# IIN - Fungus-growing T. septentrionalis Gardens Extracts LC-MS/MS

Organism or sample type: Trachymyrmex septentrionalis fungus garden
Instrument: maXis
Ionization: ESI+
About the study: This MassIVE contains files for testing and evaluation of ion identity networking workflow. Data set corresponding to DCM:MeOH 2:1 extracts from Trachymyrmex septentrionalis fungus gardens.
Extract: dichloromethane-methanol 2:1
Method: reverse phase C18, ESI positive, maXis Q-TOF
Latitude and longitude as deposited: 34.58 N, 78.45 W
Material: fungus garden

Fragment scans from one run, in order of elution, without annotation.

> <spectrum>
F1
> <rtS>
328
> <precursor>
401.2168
peak_mz, I(rel)
101.0599, 395
111.0416, 538
119.0474, 78
126.9661, 55
129.0536, 217
148.9887, 61
155.0433, 73
155.0679, 540
156.0687, 82
157.0805, 64
171.0602, 87
172.9864, 106
173.0807, 999
174.0548, 66
175.0845, 63
227.0698, 91
239.1085, 67
243.0526, 86
255.1626, 235
256.1678, 78
273.1768, 88
283.0572, 56
285.0987, 56
309.1058, 72
316.0809, 76
353.9601, 118
363.1603, 56
371.1559, 62
END

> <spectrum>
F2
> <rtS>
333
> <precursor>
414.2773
peak_mz, I(rel)
100.1138, 62
159.0799, 109
181.0976, 44
203.0870, 50
209.1381, 69
209.1615, 45
237.1254, 999
238.1295, 150
253.0059, 42
306.1493, 48
315.1732, 485
316.1731, 110
END

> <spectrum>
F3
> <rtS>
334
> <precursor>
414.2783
peak_mz, I(rel)
95.0850, 41
119.0822, 41
159.0826, 49
178.9999, 49
182.0074, 53
209.1291, 102
237.1265, 999
237.1635, 53
238.1354, 92
315.1717, 771
316.1753, 105
END

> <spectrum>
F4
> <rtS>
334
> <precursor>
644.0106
peak_mz, I(rel)
105.0669, 138
125.9927, 168
133.9734, 113
173.0049, 130
295.8550, 187
299.0569, 93
305.9662, 111
306.9954, 164
308.2650, 134
308.8211, 94
310.9796, 196
366.9733, 96
396.9692, 125
446.8782, 178
457.1530, 94
510.6854, 119
517.0170, 149
520.9545, 153
537.0344, 98
582.0179, 127
602.0245, 508
603.0193, 85
611.4395, 170
619.9662, 128
620.0039, 91
639.9720, 121
642.0165, 168
644.0089, 999
END

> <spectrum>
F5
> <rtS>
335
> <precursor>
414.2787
peak_mz, I(rel)
105.0651, 54
158.0757, 42
209.0991, 51
209.1308, 69
237.1275, 999
238.1308, 142
315.1711, 433
316.1767, 83
END

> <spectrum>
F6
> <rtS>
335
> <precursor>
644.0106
peak_mz, I(rel)
152.0601, 190
186.9596, 141
218.0947, 109
224.8128, 107
236.9257, 111
258.1854, 156
265.1546, 116
288.1375, 121
290.9799, 126
307.1473, 126
319.9845, 188
336.9408, 112
365.1599, 111
373.0821, 144
398.0240, 106
398.9637, 146
402.2545, 153
455.9699, 104
465.1284, 111
477.9860, 139
539.0164, 116
558.0207, 107
582.0038, 107
602.0209, 999
603.0156, 138
622.0208, 139
639.9603, 173
644.0121, 540
END

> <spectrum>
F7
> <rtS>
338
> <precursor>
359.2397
peak_mz, I(rel)
105.0331, 88
149.0592, 244
150.0620, 23
359.2397, 999
END

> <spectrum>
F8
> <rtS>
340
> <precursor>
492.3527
peak_mz, I(rel)
96.0478, 112
98.0565, 113
98.1000, 119
99.0387, 161
105.0293, 113
126.0544, 999
127.0466, 232
144.0632, 664
145.0673, 143
149.0598, 110
180.9728, 107
196.9925, 167
201.0535, 122
249.1486, 110
255.1563, 146
267.0547, 107
269.1602, 101
271.0433, 112
275.0650, 118
309.0922, 104
311.0869, 130
332.2340, 121
334.2712, 715
336.2010, 97
370.2672, 125
382.2953, 220
383.2751, 101
434.0795, 214
END

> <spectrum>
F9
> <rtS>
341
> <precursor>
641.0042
peak_mz, I(rel)
157.0973, 242
193.1009, 136
209.0469, 136
227.0798, 190
251.1572, 141
313.0992, 126
329.3537, 223
337.1080, 166
337.9194, 168
351.0335, 252
387.0571, 178
435.9671, 148
437.0954, 143
449.2033, 210
453.7668, 129
467.7750, 252
513.1870, 168
520.0128, 185
520.2271, 129
547.2800, 213
589.1912, 168
602.0244, 999
602.0704, 351
603.0108, 153
603.0432, 148
604.0534, 153
619.1992, 136
640.9999, 146
END

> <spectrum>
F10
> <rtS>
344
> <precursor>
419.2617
peak_mz, I(rel)
120.0903, 52
147.1184, 64
167.9913, 70
175.0141, 49
185.0101, 44
233.0080, 31
245.1259, 59
245.1908, 38
247.1241, 41
251.0598, 60
260.0665, 33
266.9745, 48
291.1219, 47
303.1262, 41
309.1068, 33
309.2378, 53
317.1482, 120
323.1544, 61
323.9789, 51
331.2158, 41
335.1500, 180
339.2894, 59
373.2378, 75
385.2310, 36
389.2642, 33
393.2126, 41
396.6580, 45
419.2645, 999
END

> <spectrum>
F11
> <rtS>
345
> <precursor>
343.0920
peak_mz, I(rel)
96.0493, 101
98.0034, 62
109.0989, 72
123.1207, 103
136.0175, 137
161.0127, 111
165.9518, 105
165.9790, 73
166.9721, 64
167.9941, 63
184.8813, 52
195.1315, 67
200.0389, 121
202.1385, 54
207.1300, 74
207.1743, 62
218.0108, 67
233.0215, 129
235.0091, 112
243.0049, 59
247.8890, 100
261.0127, 999
261.0526, 70
262.0130, 187
263.0095, 169
285.1432, 71
297.0996, 75
340.3050, 65
END

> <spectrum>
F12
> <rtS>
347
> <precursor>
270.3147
peak_mz, I(rel)
121.9906, 28
136.0174, 34
142.0790, 45
144.1371, 38
158.1884, 309
173.0254, 27
173.0905, 31
182.9906, 37
197.0017, 37
198.9560, 22
226.2146, 44
227.2116, 26
228.1455, 67
232.1366, 42
270.3111, 999
END

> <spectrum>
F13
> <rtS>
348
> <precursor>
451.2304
peak_mz, I(rel)
100.1118, 21
120.0799, 17
203.1420, 104
238.1195, 18
297.1803, 35
323.2308, 15
327.1826, 16
328.8931, 17
329.1818, 17
339.0935, 17
353.2465, 371
354.2505, 70
355.2161, 16
449.2634, 22
451.2286, 999
END

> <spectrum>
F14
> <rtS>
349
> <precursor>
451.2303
peak_mz, I(rel)
106.0644, 74
191.1347, 63
203.1415, 144
297.1795, 44
324.2086, 55
350.1893, 55
353.2460, 999
354.2467, 225
451.2279, 745
END

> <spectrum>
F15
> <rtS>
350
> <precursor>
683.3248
peak_mz, I(rel)
138.0152, 37
203.0687, 31
223.1500, 27
227.1409, 19
245.0156, 24
281.1339, 34
291.1045, 29
299.1703, 38
324.9991, 33
327.1821, 27
334.1455, 26
335.0997, 43
356.0609, 24
365.8898, 24
386.9258, 24
387.4435, 24
404.1434, 41
407.8892, 19
409.1553, 25
439.1229, 31
506.9066, 24
511.0093, 29
511.5761, 27
524.9954, 20
591.2744, 32
626.1785, 21
659.9694, 29
683.3278, 999
END

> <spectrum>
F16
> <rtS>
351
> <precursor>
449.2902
peak_mz, I(rel)
100.1111, 81
106.0625, 74
112.0733, 57
149.0676, 105
154.9437, 66
158.9942, 70
165.1011, 64
167.0853, 58
175.1487, 88
191.1400, 116
199.1219, 119
203.1382, 205
224.1720, 62
285.1333, 86
318.1713, 61
324.1781, 58
324.2080, 143
324.2314, 123
350.1769, 129
351.1887, 93
353.2441, 999
359.2489, 98
367.1457, 83
367.2294, 60
390.1689, 59
407.1682, 83
429.0985, 68
447.3110, 96
END

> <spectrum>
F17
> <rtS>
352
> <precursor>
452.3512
peak_mz, I(rel)
191.1420, 134
203.1454, 65
241.1197, 87
297.1813, 73
353.1936, 48
353.2471, 999
354.2505, 116
355.2479, 48
452.3492, 54
END

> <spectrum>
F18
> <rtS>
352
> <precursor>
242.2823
peak_mz, I(rel)
101.9508, 198
114.9522, 95
136.8966, 83
137.0051, 137
158.0673, 41
181.0514, 128
184.0791, 84
242.2843, 999
END

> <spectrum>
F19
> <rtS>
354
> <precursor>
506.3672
peak_mz, I(rel)
96.0461, 73
97.0969, 89
114.0534, 48
117.0603, 69
126.0548, 181
143.0806, 47
144.0358, 53
144.0645, 999
145.0657, 67
148.0068, 55
173.0469, 50
183.0638, 50
251.0770, 52
265.2170, 53
294.2767, 55
297.1500, 56
302.8635, 59
319.0617, 67
323.2361, 48
331.2231, 53
336.2840, 99
347.2712, 54
348.2849, 443
349.3018, 53
377.1949, 47
396.3214, 98
397.3059, 90
414.3258, 71
END

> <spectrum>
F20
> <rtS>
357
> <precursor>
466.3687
peak_mz, I(rel)
97.9885, 94
166.0617, 95
191.1406, 131
222.1634, 76
247.0594, 131
249.1261, 77
276.2007, 45
295.1985, 76
324.1171, 45
325.2517, 70
353.1689, 53
364.7843, 95
367.2572, 999
368.2693, 278
379.0828, 65
381.1910, 82
393.1129, 75
420.0864, 56
433.1664, 62
450.0067, 68
459.1950, 103
END

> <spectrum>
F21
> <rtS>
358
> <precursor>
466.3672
peak_mz, I(rel)
100.1067, 53
165.0884, 178
187.0859, 209
194.0075, 77
196.8606, 120
199.9666, 150
207.9649, 79
231.8990, 101
241.1050, 113
241.1803, 109
271.1988, 75
276.0919, 126
277.0871, 182
282.1437, 116
367.2119, 65
367.2598, 999
368.2699, 312
371.1656, 124
373.0432, 126
378.8176, 158
381.2481, 130
419.1322, 138
431.3161, 142
END

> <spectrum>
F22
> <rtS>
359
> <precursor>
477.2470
peak_mz, I(rel)
144.0605, 64
168.8607, 86
178.9891, 116
186.9159, 110
206.0119, 104
231.0949, 100
241.0656, 102
269.1336, 110
285.1435, 126
308.1387, 68
323.1622, 100
331.0218, 90
331.2191, 88
337.2049, 102
343.2084, 104
349.2099, 88
349.2296, 93
352.7983, 39
371.7826, 152
376.8680, 61
397.1792, 534
398.1773, 90
434.0919, 48
459.1973, 49
474.3605, 99
477.2468, 999
END

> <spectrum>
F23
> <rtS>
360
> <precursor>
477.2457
peak_mz, I(rel)
126.0507, 176
145.0117, 125
208.0184, 168
236.1631, 98
259.0603, 147
290.0251, 89
316.8848, 92
365.0164, 116
397.1177, 127
397.1779, 474
398.1839, 101
399.1493, 98
407.0072, 78
421.3075, 69
433.2936, 76
450.2598, 129
453.9805, 119
475.3178, 166
477.2415, 999
END

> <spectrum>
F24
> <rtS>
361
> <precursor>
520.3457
peak_mz, I(rel)
98.0554, 75
119.0437, 106
120.0511, 137
126.0543, 999
127.0601, 109
128.9902, 111
138.0556, 676
139.0581, 151
144.0657, 262
158.1071, 76
168.0581, 115
172.0911, 65
176.0881, 80
186.0672, 89
187.0761, 92
190.9254, 65
204.0858, 386
242.0899, 70
247.1804, 70
285.0987, 71
298.0581, 87
299.2539, 65
351.1856, 99
352.1535, 72
401.1154, 80
438.2299, 70
439.0453, 97
461.2125, 64
END

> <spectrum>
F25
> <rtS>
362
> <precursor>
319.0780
peak_mz, I(rel)
127.0540, 159
128.0567, 43
145.0640, 131
155.0595, 999
156.0617, 93
191.0133, 93
END

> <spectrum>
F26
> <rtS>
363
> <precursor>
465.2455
peak_mz, I(rel)
147.8341, 39
217.1441, 52
221.0409, 72
237.9688, 32
246.0894, 62
246.9298, 46
247.1081, 49
251.0885, 32
256.9708, 43
281.1120, 43
294.9282, 40
303.1256, 67
309.1598, 49
312.2063, 56
322.1292, 42
335.0573, 50
339.2063, 68
367.2057, 40
367.2582, 40
368.2254, 35
369.2752, 65
393.0240, 57
404.2059, 38
411.0201, 50
421.2107, 29
426.1313, 40
461.2204, 75
465.2453, 999
END

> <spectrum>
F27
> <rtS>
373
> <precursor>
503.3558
peak_mz, I(rel)
137.0147, 40
174.9337, 80
187.0282, 65
209.0412, 35
215.0193, 53
229.0491, 42
235.1721, 42
236.9376, 32
275.1209, 128
277.9664, 50
289.9374, 50
330.8915, 44
346.0081, 41
350.2007, 42
352.0117, 32
355.0222, 38
365.1273, 45
383.1412, 44
394.1378, 75
409.2058, 33
413.9962, 87
443.9067, 115
467.1656, 57
476.2538, 49
497.1882, 43
500.2385, 34
501.2916, 55
503.3509, 999
END

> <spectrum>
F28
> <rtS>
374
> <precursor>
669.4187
peak_mz, I(rel)
130.0761, 38
190.9443, 36
243.1227, 39
252.9803, 37
272.9128, 39
300.8540, 42
303.0237, 38
337.1088, 49
337.1805, 49
377.1601, 38
446.1055, 38
539.9990, 50
622.0286, 900
623.0323, 96
624.0410, 80
669.4207, 999
END

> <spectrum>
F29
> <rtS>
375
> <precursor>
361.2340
peak_mz, I(rel)
105.0331, 410
163.0478, 53
163.0753, 616
164.0812, 57
169.9873, 71
193.1216, 81
196.0205, 65
206.9296, 38
213.0484, 67
239.1360, 56
245.1138, 52
249.1101, 51
277.2639, 59
286.8407, 34
321.2263, 70
325.2143, 37
341.2590, 62
359.2752, 28
361.2366, 999
END

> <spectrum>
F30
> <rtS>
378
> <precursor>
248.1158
peak_mz, I(rel)
111.0424, 128
123.0057, 94
139.0056, 119
141.0212, 106
159.0126, 69
161.0439, 105
166.9980, 474
167.1142, 100
169.0073, 102
169.0252, 53
175.0638, 83
177.0434, 64
184.8134, 79
185.0135, 999
185.0714, 92
186.0154, 194
193.0769, 73
193.0942, 44
194.1207, 76
202.9946, 58
203.0226, 670
204.0297, 65
221.0334, 331
222.0478, 45
229.1488, 62
END

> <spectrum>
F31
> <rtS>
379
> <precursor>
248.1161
peak_mz, I(rel)
123.0127, 166
123.0459, 100
139.0429, 84
141.0208, 273
155.0281, 123
157.0168, 89
157.0552, 95
167.0025, 243
168.0072, 98
173.0494, 74
173.0742, 123
175.0649, 76
185.0133, 999
186.0141, 144
191.0563, 90
193.0759, 77
201.0671, 74
203.0223, 983
204.0305, 176
207.1103, 84
221.0323, 298
225.0171, 81
228.9618, 62
END

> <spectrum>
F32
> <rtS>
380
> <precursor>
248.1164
peak_mz, I(rel)
123.0163, 172
124.0857, 107
157.0181, 187
166.9979, 396
168.0147, 283
177.1191, 238
179.1071, 164
182.0179, 152
185.0126, 999
191.0557, 90
203.0233, 527
204.0190, 131
211.7661, 144
221.0317, 316
221.0720, 222
239.0932, 115
END

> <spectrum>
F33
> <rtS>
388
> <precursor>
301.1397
peak_mz, I(rel)
95.0825, 207
103.0610, 197
108.0076, 145
109.1066, 148
115.0527, 175
116.0569, 180
117.0011, 122
117.0688, 116
118.0762, 124
130.0701, 124
145.0653, 485
145.0991, 157
149.0440, 269
160.9841, 156
165.9775, 931
167.9908, 129
175.1539, 151
180.0869, 124
207.0726, 113
211.1469, 121
218.0594, 156
223.0890, 132
223.1130, 274
268.0155, 118
271.0844, 267
281.0596, 267
299.2024, 269
301.1366, 999
END

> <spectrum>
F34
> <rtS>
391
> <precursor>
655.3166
peak_mz, I(rel)
102.0695, 205
109.0207, 147
175.0112, 185
181.0243, 305
211.1059, 160
225.0286, 180
227.0490, 138
228.0446, 154
231.0703, 145
277.1761, 141
283.1076, 520
301.1372, 219
313.1201, 986
314.1235, 531
357.1643, 140
369.1888, 696
371.1888, 143
375.2465, 196
442.1795, 183
449.2667, 145
487.1256, 165
488.1244, 330
543.1921, 731
544.1903, 457
599.2482, 999
600.1708, 165
600.2534, 426
655.3072, 460
END

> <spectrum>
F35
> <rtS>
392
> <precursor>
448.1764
peak_mz, I(rel)
112.1114, 46
123.1161, 60
133.0652, 87
149.0202, 80
179.0174, 86
182.0965, 86
183.0808, 104
191.1428, 76
234.9868, 96
247.2052, 158
260.1959, 86
277.8141, 45
279.2025, 55
281.1681, 56
296.1946, 86
301.1447, 60
319.1968, 101
323.2266, 71
329.1562, 53
359.2356, 80
378.1497, 86
382.3885, 58
385.6669, 65
404.1848, 999
405.1932, 182
406.1865, 142
409.1679, 76
448.1803, 87
END

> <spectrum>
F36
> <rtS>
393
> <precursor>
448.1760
peak_mz, I(rel)
232.0412, 107
258.0718, 44
300.9940, 49
404.1865, 999
405.1867, 203
406.1776, 68
422.1912, 51
448.1779, 338
END

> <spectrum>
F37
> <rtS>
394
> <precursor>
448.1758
peak_mz, I(rel)
180.0667, 54
232.0391, 107
404.1849, 999
405.1915, 200
406.1911, 75
448.1747, 339
END

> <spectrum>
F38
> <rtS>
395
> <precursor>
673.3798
peak_mz, I(rel)
101.0553, 149
111.0439, 445
129.0531, 388
141.0900, 387
155.0700, 999
173.0807, 955
174.0848, 189
175.0885, 168
199.0974, 140
211.1308, 705
217.1035, 224
219.1182, 150
229.1434, 278
255.1546, 652
256.1599, 170
273.1663, 207
317.1951, 159
345.1515, 346
401.2166, 766
404.1705, 159
445.2422, 256
448.1702, 460
510.1516, 166
573.2941, 229
599.2581, 219
655.3207, 199
671.6629, 153
673.3782, 652
END

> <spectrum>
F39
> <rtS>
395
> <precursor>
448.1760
peak_mz, I(rel)
100.0686, 39
124.1100, 28
158.0946, 23
162.9884, 17
164.0225, 34
167.0707, 26
171.0638, 38
173.1312, 60
186.8148, 20
236.0007, 18
242.0942, 26
258.0869, 21
265.1604, 27
291.1403, 20
295.1895, 17
328.0463, 25
350.1706, 20
359.1169, 24
360.7764, 22
391.3776, 20
401.1595, 22
404.1849, 367
405.1903, 142
406.1949, 32
406.9915, 18
408.9485, 23
437.0734, 20
448.1739, 999
END

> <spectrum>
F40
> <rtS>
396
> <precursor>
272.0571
peak_mz, I(rel)
110.0150, 49
117.0574, 134
119.0610, 148
130.1577, 999
131.1485, 55
131.1681, 154
133.9591, 49
140.0059, 62
142.0674, 40
155.0133, 60
167.9935, 165
168.9949, 123
172.1166, 103
196.9803, 44
209.9828, 43
211.0990, 62
246.0184, 145
247.1207, 54
264.0226, 114
END

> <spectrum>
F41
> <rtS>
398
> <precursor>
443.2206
peak_mz, I(rel)
119.0594, 341
141.0288, 69
142.9451, 50
147.1223, 73
149.0815, 101
155.0144, 999
156.0188, 58
159.1121, 64
182.0055, 49
184.0370, 116
198.0573, 52
208.1422, 52
211.0521, 64
213.1565, 67
228.0680, 204
247.2012, 55
254.1751, 78
254.2519, 62
272.0581, 661
273.0569, 62
274.0502, 79
275.2431, 64
332.2603, 92
339.1155, 62
355.1166, 104
427.3003, 54
428.2142, 64
441.2961, 62
END

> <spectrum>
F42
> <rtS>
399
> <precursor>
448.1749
peak_mz, I(rel)
155.0157, 18
173.1302, 37
175.1105, 29
191.1413, 76
227.1099, 30
232.0367, 23
255.2117, 23
300.0491, 29
404.1854, 421
405.1856, 81
448.1735, 999
END

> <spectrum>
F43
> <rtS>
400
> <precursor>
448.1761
peak_mz, I(rel)
173.1333, 18
179.0121, 21
191.1438, 47
192.1473, 22
227.1067, 33
232.0397, 55
255.2125, 18
260.0395, 18
269.1547, 20
300.0518, 53
404.1859, 438
405.1870, 130
448.1753, 999
END

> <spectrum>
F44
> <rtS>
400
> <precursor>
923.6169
peak_mz, I(rel)
323.1966, 999
324.2006, 179
325.2057, 51
341.2085, 647
342.2100, 155
END

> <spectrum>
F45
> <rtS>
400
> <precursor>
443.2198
peak_mz, I(rel)
109.0987, 71
119.0618, 247
127.1464, 107
143.0877, 99
154.8391, 62
155.0163, 999
156.0157, 65
158.0180, 71
161.1330, 106
172.9992, 116
187.0770, 70
198.0567, 110
211.0601, 77
211.0955, 61
270.0664, 104
272.0620, 248
275.0593, 72
354.1454, 69
360.1797, 88
362.2986, 94
375.1825, 67
382.2061, 331
383.1780, 64
397.2424, 86
434.3127, 78
440.2952, 73
441.2573, 109
441.2984, 94
END

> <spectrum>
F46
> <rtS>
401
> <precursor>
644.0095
peak_mz, I(rel)
135.0804, 170
173.1403, 170
200.0922, 112
217.0928, 92
241.1541, 101
259.1152, 107
288.9282, 119
293.1959, 112
308.2623, 160
313.1773, 144
341.1983, 144
344.2165, 146
345.0619, 144
345.1776, 999
345.2267, 97
346.2603, 121
355.2762, 176
363.1916, 349
375.1851, 114
375.2473, 111
375.2823, 156
382.2155, 92
391.2626, 143
402.2949, 116
463.2438, 106
484.0049, 124
641.5981, 116
644.0128, 406
END

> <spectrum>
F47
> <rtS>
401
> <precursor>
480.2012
peak_mz, I(rel)
107.0798, 105
120.0424, 100
123.1205, 129
155.0122, 325
169.0987, 151
177.0465, 96
184.0450, 202
196.0973, 126
210.0536, 142
212.0793, 98
212.1585, 133
228.0735, 143
232.0374, 108
344.1386, 105
347.0052, 123
376.2269, 135
382.1939, 304
382.3182, 96
383.2018, 132
387.8124, 99
393.1934, 135
397.1891, 98
402.1463, 98
404.1867, 999
405.2132, 161
420.2917, 109
456.9987, 96
480.1993, 276
END

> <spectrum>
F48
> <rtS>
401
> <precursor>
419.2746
peak_mz, I(rel)
142.0683, 45
144.0298, 37
144.0901, 40
148.1100, 37
178.0915, 47
204.1376, 35
222.1756, 28
287.1612, 35
291.2032, 31
293.1306, 68
294.1519, 28
299.0862, 24
323.2346, 35
330.2510, 34
339.1502, 45
348.2460, 27
357.1735, 80
374.2168, 25
375.1863, 65
377.1702, 29
378.2150, 28
379.2443, 49
383.9355, 28
393.1912, 108
393.4096, 27
394.1913, 26
417.3003, 44
419.2766, 999
END

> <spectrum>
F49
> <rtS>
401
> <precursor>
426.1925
peak_mz, I(rel)
100.0370, 78
101.0520, 78
107.0834, 125
119.0593, 165
120.0625, 89
126.0771, 56
136.9262, 44
155.0136, 999
156.0161, 93
158.0147, 62
174.0305, 43
184.0475, 52
203.0551, 56
211.1133, 52
228.0781, 120
236.1344, 69
262.1388, 77
272.0607, 363
274.0587, 51
303.1924, 50
309.9943, 53
339.1557, 91
346.1657, 56
357.2256, 59
365.2167, 48
375.1812, 66
382.2035, 65
393.1983, 178
END

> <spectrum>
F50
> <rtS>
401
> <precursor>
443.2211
peak_mz, I(rel)
97.9901, 160
100.0467, 111
109.0637, 99
119.0577, 453
143.0517, 117
155.0171, 999
155.0485, 103
155.0636, 97
156.0207, 180
173.1271, 140
184.0472, 138
209.9889, 108
216.1746, 123
225.0915, 107
231.0051, 110
247.2057, 132
251.1021, 170
255.1786, 156
261.0709, 122
263.2339, 107
272.0561, 861
315.1407, 105
357.2647, 105
359.1282, 130
382.1966, 168
393.2021, 145
396.2081, 132
440.4247, 111
END

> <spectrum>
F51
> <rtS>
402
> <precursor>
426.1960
peak_mz, I(rel)
95.0829, 101
119.0568, 119
132.0803, 88
155.0148, 999
157.0112, 166
173.1319, 83
175.0135, 64
182.1081, 71
184.0467, 126
185.1356, 75
210.0576, 177
211.1348, 64
228.0692, 120
229.0545, 88
272.0566, 270
309.9817, 67
310.0045, 64
325.3267, 88
339.1736, 95
340.1642, 123
344.0866, 68
357.1697, 144
367.0983, 64
381.0547, 66
382.1946, 90
386.2053, 74
393.2043, 188
396.1754, 96
END
